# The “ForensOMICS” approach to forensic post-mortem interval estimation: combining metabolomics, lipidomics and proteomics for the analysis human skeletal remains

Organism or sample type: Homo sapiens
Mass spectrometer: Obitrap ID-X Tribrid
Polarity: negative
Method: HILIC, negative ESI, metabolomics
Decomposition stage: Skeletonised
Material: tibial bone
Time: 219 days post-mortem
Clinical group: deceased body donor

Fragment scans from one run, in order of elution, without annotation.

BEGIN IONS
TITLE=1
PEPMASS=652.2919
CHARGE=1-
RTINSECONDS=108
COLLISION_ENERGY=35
311.1671 100
262.0497 5
312.1702 4
297.1516 3
183.0108 3
340.1172 3
325.1832 2
END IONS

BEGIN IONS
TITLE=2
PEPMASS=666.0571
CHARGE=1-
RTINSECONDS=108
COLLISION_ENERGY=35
666.0571 100
620.0646 4
358.9986 2
184.0394 2
636.0593 2
325.1826 2
515.0434 1
543.0372 1
652.0546 1
249.0542 1
486.0287 1
221.0596 1
265.1464 1
452.0197 1
END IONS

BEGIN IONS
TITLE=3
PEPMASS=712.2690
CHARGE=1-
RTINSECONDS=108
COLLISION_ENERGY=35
311.1693 100
660.5222 3
280.0611 3
312.1725 3
297.1521 3
398.9816 3
460.4729 2
254.9343 2
212.9762 2
END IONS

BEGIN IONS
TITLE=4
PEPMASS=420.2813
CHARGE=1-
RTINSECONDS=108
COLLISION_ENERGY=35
374.2765 100
314.1106 27
310.3323 21
304.9035 20
349.9536 19
156.9034 19
82.1000 17
END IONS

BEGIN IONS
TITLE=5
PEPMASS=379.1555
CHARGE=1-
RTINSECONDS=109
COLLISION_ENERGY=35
311.1671 100
183.0110 7
174.9550 4
END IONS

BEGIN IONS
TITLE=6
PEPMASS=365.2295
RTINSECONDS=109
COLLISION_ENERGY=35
297.1514 100
183.0110 7
END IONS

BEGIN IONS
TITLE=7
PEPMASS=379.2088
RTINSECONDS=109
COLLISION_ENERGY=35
311.1670 100
183.0110 7
174.9550 3
END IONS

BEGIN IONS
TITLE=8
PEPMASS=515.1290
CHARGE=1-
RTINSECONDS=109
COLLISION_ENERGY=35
311.1670 100
379.1544 19
174.9550 8
112.9849 5
242.9418 3
END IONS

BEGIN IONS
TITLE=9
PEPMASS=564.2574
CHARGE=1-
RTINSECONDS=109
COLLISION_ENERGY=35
504.2010 100
311.1671 21
265.1465 20
280.0599 20
444.1440 14
325.1826 11
262.0494 11
112.9851 9
297.1526 8
386.1025 8
408.8348 7
115.9200 6
276.8643 6
99.1355 6
443.5034 6
159.9819 6
75.0119 6
END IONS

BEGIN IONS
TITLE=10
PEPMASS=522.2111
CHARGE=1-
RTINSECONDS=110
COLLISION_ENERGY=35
280.0601 100
262.0494 36
340.1176 29
112.9849 18
146.0238 15
311.1669 12
312.1705 9
522.2161 8
372.1790 7
325.1815 7
149.0234 6
116.9897 6
144.8801 5
END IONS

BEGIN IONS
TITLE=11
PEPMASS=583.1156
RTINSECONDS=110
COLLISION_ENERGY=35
311.1670 100
379.1542 37
174.9549 10
112.9847 6
242.9422 6
297.1513 5
325.1828 4
405.1101 4
537.2071 4
543.6226 3
315.0603 3
197.8361 3
424.0632 3
87.0994 3
461.0250 3
END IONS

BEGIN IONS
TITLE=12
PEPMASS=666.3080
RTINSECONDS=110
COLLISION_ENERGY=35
325.1826 100
620.0639 29
358.9987 16
184.0392 13
515.0435 12
636.0600 11
265.1468 9
311.1671 9
652.0540 7
326.1859 7
249.0544 7
543.0380 7
262.0495 6
221.0594 6
248.0480 5
427.7391 4
END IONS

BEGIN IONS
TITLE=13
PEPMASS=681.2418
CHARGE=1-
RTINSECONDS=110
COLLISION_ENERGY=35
262.0493 100
340.1169 95
322.1064 41
280.0596 17
325.1823 7
311.1668 4
END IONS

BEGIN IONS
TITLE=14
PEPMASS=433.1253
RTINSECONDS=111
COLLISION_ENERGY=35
297.1515 100
365.1393 11
227.0465 9
311.1660 3
171.2178 2
346.1777 2
95.1248 2
196.2159 2
305.7808 2
117.0633 2
END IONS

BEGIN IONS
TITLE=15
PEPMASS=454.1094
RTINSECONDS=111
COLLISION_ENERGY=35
262.0495 100
340.1174 90
112.9849 50
322.1069 35
68.9953 11
280.0596 10
394.6742 5
370.3325 4
410.1427 4
END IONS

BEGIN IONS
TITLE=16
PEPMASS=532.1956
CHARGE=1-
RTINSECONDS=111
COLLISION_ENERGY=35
280.0599 100
412.0806 37
262.0494 34
312.1700 16
340.1175 13
394.0706 12
311.1666 10
278.0444 10
252.0653 9
472.1381 9
100.9327 5
122.0388 5
164.0284 5
290.0459 5
297.2529 4
500.7639 4
424.9686 4
110.0358 4
END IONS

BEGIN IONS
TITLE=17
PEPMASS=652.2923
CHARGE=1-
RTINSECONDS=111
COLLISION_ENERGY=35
311.1671 100
312.1704 8
340.1166 4
183.0111 4
262.0497 3
280.0594 3
325.1830 3
322.1064 2
112.9852 2
496.5710 2
END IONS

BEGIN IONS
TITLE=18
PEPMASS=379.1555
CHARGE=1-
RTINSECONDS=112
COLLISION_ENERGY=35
311.1670 100
183.0110 7
174.9550 6
END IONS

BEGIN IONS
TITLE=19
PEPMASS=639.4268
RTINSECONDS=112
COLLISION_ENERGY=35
593.3908 100
311.1672 88
325.1824 80
297.1516 70
639.4278 38
280.0596 35
151.0869 26
298.1543 24
398.2641 23
340.1170 21
262.0496 20
361.6791 20
326.1886 20
214.2567 19
499.3312 18
360.3193 17
244.0446 17
109.0424 15
END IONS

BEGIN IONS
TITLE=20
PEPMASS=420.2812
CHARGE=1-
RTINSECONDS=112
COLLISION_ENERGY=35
374.2767 100
127.0106 24
313.0584 24
180.8682 20
END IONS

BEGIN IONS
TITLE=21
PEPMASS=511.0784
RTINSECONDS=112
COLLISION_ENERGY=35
225.0064 100
465.1696 47
333.0710 45
357.0128 33
315.0602 24
373.0434 21
326.1862 18
102.9562 18
223.0276 16
325.1827 13
299.0253 13
266.1301 12
405.1010 11
445.1169 10
END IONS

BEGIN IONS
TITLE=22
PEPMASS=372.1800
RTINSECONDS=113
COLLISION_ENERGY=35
372.1796 100
225.0415 26
234.0241 23
312.8907 23
312.1214 22
268.2604 22
233.8347 20
145.9996 20
266.8690 19
END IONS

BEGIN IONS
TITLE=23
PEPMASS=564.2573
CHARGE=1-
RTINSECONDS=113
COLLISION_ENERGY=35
504.2007 100
280.0602 37
262.0494 22
444.1440 18
346.0704 13
158.9754 12
311.7229 10
182.9203 10
396.0453 9
204.8381 9
554.4077 9
113.0086 9
90.9703 8
END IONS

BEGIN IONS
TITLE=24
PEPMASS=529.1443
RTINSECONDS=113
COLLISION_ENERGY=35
325.1826 100
393.1696 22
112.9849 3
325.2047 3
79.0224 2
115.0213 2
111.1321 2
324.3601 2
END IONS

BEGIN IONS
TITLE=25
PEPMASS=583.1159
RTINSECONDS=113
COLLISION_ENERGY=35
311.1671 100
379.1545 35
174.9552 22
315.0608 16
325.1819 16
242.9416 14
537.2030 10
241.1124 8
532.2656 8
127.9323 8
148.0345 8
158.1796 7
324.2463 7
216.8569 7
218.1741 6
END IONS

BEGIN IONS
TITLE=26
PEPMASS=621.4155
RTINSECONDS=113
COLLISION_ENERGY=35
325.1830 100
112.9850 44
248.9598 33
311.1663 26
291.1971 23
524.7510 22
85.8650 20
336.9770 20
277.8089 19
136.0526 18
292.7511 18
80.9492 18
235.7700 18
END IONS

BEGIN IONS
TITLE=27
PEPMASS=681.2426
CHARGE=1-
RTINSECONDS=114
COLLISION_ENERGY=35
340.1170 100
262.0492 99
325.1823 57
322.1064 42
280.0594 19
393.1706 12
112.9849 10
366.1936 6
377.4648 6
493.7548 5
311.1675 5
382.1803 5
620.3947 5
156.2029 5
366.8439 5
416.0979 5
93.0865 4
139.8998 4
END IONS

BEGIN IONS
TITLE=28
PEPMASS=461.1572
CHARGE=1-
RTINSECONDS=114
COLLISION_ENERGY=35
325.1825 100
393.1697 13
325.1599 2
END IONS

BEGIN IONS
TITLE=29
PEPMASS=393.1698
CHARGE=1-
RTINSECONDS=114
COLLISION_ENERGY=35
325.1826 100
183.0110 7
END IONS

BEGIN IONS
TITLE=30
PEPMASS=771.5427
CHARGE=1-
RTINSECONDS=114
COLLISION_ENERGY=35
325.1823 100
325.2045 5
183.0110 3
675.2349 3
592.4454 3
536.7170 3
275.7134 3
221.1543 3
330.6568 3
169.1946 2
122.1414 2
END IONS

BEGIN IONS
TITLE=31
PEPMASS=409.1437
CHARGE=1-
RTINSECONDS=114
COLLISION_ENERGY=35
325.1827 100
183.0113 8
96.9595 5
218.8134 4
236.2072 4
307.6963 4
112.8721 4
154.0756 4
338.1999 4
279.2890 4
END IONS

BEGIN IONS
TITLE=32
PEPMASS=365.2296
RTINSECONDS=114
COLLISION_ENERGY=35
297.1512 100
297.2412 31
365.2287 30
153.0942 30
234.9081 27
149.0884 23
64.0350 22
234.2324 22
63.0128 20
END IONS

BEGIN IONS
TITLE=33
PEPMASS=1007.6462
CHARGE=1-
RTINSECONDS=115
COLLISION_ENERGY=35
961.6406 100
794.5464 10
325.1830 9
752.4988 5
692.4209 4
644.7851 3
326.1852 3
590.4369 3
170.1936 3
169.1574 2
141.9112 2
133.9721 2
961.5496 2
106.8519 2
END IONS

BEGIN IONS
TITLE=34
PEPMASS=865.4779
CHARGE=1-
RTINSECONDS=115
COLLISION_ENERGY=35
758.4577 100
325.1823 51
865.4750 30
740.4471 22
311.1671 18
572.1929 18
596.4075 18
519.9521 18
360.2981 16
279.7504 15
135.0111 13
153.9163 12
97.9668 9
108.8548 9
97.8959 8
END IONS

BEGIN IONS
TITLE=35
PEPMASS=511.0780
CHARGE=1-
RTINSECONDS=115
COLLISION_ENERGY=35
225.0063 100
357.0127 27
373.0430 27
326.1863 20
333.0717 17
465.1688 16
223.0271 15
299.0252 11
325.1830 10
112.9851 7
243.0166 7
168.9987 6
239.0585 6
375.0223 6
282.9944 5
447.0599 5
361.9474 4
99.0167 4
END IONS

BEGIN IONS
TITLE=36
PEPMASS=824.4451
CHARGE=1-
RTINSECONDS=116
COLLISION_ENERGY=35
758.4579 100
824.4446 36
740.4518 14
744.4414 11
325.1824 11
788.4664 7
524.4659 7
392.1936 6
509.9850 6
352.7535 6
122.1433 6
419.3014 6
529.3508 6
778.4825 5
147.0071 4
129.1025 4
111.9553 4
133.0303 4
END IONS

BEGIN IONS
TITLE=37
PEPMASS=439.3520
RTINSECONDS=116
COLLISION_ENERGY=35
325.1829 100
323.8953 86
369.4192 71
207.1533 70
235.9952 64
112.0545 63
166.0473 59
99.8664 57
END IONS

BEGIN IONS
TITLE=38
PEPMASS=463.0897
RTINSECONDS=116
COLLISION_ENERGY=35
174.9550 100
400.0961 88
357.2627 83
327.1771 78
325.1823 73
280.3343 53
318.2201 51
93.8951 49
208.9313 47
316.2564 46
END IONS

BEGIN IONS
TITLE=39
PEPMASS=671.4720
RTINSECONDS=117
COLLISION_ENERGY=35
339.1982 100
325.1829 29
183.0114 8
295.2260 7
535.1013 7
391.6958 6
176.0120 6
411.0022 6
445.8894 5
END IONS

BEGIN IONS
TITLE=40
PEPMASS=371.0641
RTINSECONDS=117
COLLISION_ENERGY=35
223.0271 100
149.0086 30
371.0637 10
89.0423 9
325.1824 9
337.6967 8
355.2086 7
72.0255 7
351.4074 7
89.8730 6
END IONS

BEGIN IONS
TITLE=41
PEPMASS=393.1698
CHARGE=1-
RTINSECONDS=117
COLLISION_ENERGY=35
325.1826 100
183.0110 6
END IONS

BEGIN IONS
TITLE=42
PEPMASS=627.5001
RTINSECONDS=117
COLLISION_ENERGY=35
295.2263 100
339.1979 99
325.1828 64
407.1861 34
581.4392 28
108.0651 27
222.2776 27
122.0446 24
151.1559 24
112.8598 22
END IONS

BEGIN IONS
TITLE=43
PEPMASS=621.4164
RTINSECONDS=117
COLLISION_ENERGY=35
325.1826 100
621.4159 89
112.9850 24
473.8938 22
486.5782 22
130.9962 21
486.7629 21
295.2247 19
191.1181 19
240.0511 18
END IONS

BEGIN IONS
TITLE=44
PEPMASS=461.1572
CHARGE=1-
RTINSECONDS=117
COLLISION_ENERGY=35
325.1826 100
393.1701 13
325.2051 3
END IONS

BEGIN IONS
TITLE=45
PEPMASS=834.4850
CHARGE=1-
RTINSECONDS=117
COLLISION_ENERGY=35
798.5103 100
834.4861 18
758.4570 12
539.3920 4
692.4692 4
589.3694 3
780.5057 3
796.4917 3
337.2588 3
788.4689 3
242.1861 3
325.1814 2
805.2933 2
740.4453 2
END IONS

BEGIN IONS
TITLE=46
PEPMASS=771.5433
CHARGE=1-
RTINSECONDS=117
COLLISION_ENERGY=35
325.1825 100
305.2137 10
647.6136 7
255.0165 7
366.9352 6
553.0484 6
197.7757 6
195.1191 5
366.9048 5
169.1944 5
END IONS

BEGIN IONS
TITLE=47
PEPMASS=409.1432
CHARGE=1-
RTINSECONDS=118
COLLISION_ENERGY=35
325.1827 100
341.1957 30
142.9407 10
75.0346 10
69.9021 9
END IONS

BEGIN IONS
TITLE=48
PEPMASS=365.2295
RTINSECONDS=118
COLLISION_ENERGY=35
297.2421 100
365.2328 50
122.0461 35
103.8969 30
312.2922 30
275.8981 26
332.1029 25
163.8599 25
117.0241 25
254.9113 23
END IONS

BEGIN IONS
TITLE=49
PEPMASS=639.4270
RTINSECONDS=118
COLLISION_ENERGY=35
339.1979 100
340.2020 68
305.2145 40
398.0254 27
453.0662 27
END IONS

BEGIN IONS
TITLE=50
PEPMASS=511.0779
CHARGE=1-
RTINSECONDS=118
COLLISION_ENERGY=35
225.0065 100
333.0718 44
465.1673 33
373.0433 26
357.0125 26
326.1862 24
223.0275 22
325.1831 14
315.0611 12
434.3564 10
294.7000 9
431.4046 8
END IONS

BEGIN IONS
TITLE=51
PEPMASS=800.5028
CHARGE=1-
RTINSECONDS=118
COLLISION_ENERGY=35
764.5256 100
800.5018 29
555.3843 6
539.3897 4
242.1857 3
337.2595 3
355.2689 3
313.2223 3
295.2119 2
207.1487 2
580.4036 2
END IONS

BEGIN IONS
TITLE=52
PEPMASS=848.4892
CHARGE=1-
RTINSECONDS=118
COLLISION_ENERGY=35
759.4606 100
741.4508 18
758.4572 7
803.4852 5
245.1281 4
393.1988 4
392.1956 3
634.3763 3
523.3090 2
227.1175 2
END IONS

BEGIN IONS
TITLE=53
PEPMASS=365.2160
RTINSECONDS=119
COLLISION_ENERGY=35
297.2417 100
303.0647 31
113.1162 31
265.2895 30
152.0865 29
241.9521 27
94.0972 24
END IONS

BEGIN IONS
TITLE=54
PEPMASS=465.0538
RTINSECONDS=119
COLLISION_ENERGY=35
358.9913 100
339.1983 71
225.0064 49
223.0272 47
284.9720 30
377.0032 27
260.8722 26
394.1179 21
120.0248 21
129.8613 21
253.0706 20
90.8967 19
END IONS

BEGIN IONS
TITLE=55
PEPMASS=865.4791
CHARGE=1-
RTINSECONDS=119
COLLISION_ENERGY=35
758.4576 100
325.1826 31
339.1971 20
865.4772 19
740.4493 11
819.4864 9
521.2221 9
267.3085 9
609.4584 9
323.9626 8
206.7961 7
96.0159 4
END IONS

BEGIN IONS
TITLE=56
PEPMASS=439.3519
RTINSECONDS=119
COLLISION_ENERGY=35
395.2937 100
116.0049 93
156.1080 90
272.2333 87
302.1923 87
END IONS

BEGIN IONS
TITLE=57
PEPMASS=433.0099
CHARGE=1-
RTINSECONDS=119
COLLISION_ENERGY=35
315.1313 100
305.2362 92
313.1377 89
282.8972 87
286.9778 86
END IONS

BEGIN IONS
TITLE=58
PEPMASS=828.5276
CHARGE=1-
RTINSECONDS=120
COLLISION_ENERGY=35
782.4794 100
339.1985 90
765.5266 79
456.7783 40
473.6856 37
551.7282 37
288.1441 35
304.6842 35
134.9067 32
252.8928 30
193.9643 28
END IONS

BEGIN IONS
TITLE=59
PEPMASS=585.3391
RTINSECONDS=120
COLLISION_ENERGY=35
299.0251 100
223.0273 80
225.0064 72
585.3405 37
373.0433 24
357.0129 24
239.0584 23
282.9935 13
91.0214 12
354.3056 8
528.9370 8
104.0035 8
575.6685 8
539.0884 8
87.0328 7
318.3779 7
477.5275 7
308.2785 7
END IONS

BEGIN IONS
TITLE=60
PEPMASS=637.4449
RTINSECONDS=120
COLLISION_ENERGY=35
305.2140 100
339.1983 40
637.4474 24
112.9848 16
190.0960 13
333.8274 13
193.0765 12
473.5513 12
122.8858 12
380.4131 12
103.9308 12
161.9533 11
104.8700 10
END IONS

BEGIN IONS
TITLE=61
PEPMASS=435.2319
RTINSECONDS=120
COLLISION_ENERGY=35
299.2572 100
367.2459 90
112.9852 54
339.1977 50
371.0629 36
223.0280 34
88.9093 32
103.9665 27
134.9257 26
76.9679 24
END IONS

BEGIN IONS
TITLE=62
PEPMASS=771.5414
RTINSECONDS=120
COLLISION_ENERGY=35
735.5181 100
325.1829 40
339.1978 31
305.2133 16
708.4415 15
526.3801 13
378.4314 10
614.4896 10
336.4168 10
386.4513 10
174.9409 9
153.0077 7
110.0546 6
106.9172 6
102.9184 6
109.0641 6
END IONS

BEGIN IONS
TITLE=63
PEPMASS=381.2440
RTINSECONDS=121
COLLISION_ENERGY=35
96.9595 100
244.8871 43
122.0987 37
62.0848 35
280.1598 32
92.9545 29
73.0311 28
147.0405 27
END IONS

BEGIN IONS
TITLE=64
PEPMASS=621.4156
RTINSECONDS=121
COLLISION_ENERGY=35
621.4159 100
224.7858 28
341.1769 24
577.0959 23
154.1320 21
122.0633 20
425.3547 20
83.0335 20
144.1916 19
END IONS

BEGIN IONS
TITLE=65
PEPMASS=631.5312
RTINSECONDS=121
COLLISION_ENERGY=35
299.2576 100
525.3463 19
297.2421 9
566.9913 8
300.8929 7
436.0889 7
605.9451 7
246.0975 7
272.0554 7
354.1319 7
182.8395 7
343.1967 6
END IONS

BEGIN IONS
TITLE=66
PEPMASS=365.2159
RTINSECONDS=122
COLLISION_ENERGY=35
259.0813 100
319.1385 53
297.2419 37
277.0919 32
334.2907 6
175.8078 6
301.9128 6
202.7995 6
114.8410 6
220.0041 6
END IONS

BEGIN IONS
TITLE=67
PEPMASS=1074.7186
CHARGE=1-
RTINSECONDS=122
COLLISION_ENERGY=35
339.1978 100
183.0109 8
264.0505 4
942.9771 4
312.6812 3
END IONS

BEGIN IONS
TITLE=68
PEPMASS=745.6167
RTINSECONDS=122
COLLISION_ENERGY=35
299.2574 100
709.4457 99
339.1979 21
580.3864 19
739.8844 17
180.9352 14
672.2617 14
324.9813 14
594.9779 13
209.1359 12
182.8416 11
121.9829 10
105.9864 9
120.0078 8
91.8954 7
END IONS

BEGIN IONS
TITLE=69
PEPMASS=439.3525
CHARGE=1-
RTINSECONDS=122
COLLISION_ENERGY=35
360.0828 100
368.3224 98
202.1756 92
END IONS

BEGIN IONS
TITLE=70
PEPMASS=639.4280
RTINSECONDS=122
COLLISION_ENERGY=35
339.1984 100
340.2017 34
112.9851 28
327.2628 19
366.0340 16
484.5051 16
237.1380 16
107.9694 14
END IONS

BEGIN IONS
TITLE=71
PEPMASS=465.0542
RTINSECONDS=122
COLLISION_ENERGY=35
358.9915 100
339.1984 81
401.0384 65
223.0270 45
225.0244 42
260.8720 38
397.1569 30
391.3950 29
342.9591 27
359.2563 25
323.1550 24
211.9187 23
327.0205 22
END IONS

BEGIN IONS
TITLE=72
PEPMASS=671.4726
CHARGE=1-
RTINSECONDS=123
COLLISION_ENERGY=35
339.1982 100
122.0858 6
295.2248 5
326.1904 5
374.0648 5
209.8764 4
208.1055 4
131.9228 4
END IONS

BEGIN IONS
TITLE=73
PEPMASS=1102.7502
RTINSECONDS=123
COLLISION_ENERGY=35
319.2297 100
367.2295 21
732.8881 16
226.1697 15
477.4485 15
515.8497 14
414.2550 14
561.5627 14
248.2049 14
874.6924 13
182.2053 11
146.8432 11
142.0033 11
154.1460 11
146.8206 11
END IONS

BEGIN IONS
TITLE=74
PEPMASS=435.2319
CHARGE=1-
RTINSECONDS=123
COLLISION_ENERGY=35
299.2577 100
367.2445 77
299.0250 38
112.9850 28
191.1613 14
271.7499 13
70.9672 12
89.9443 12
END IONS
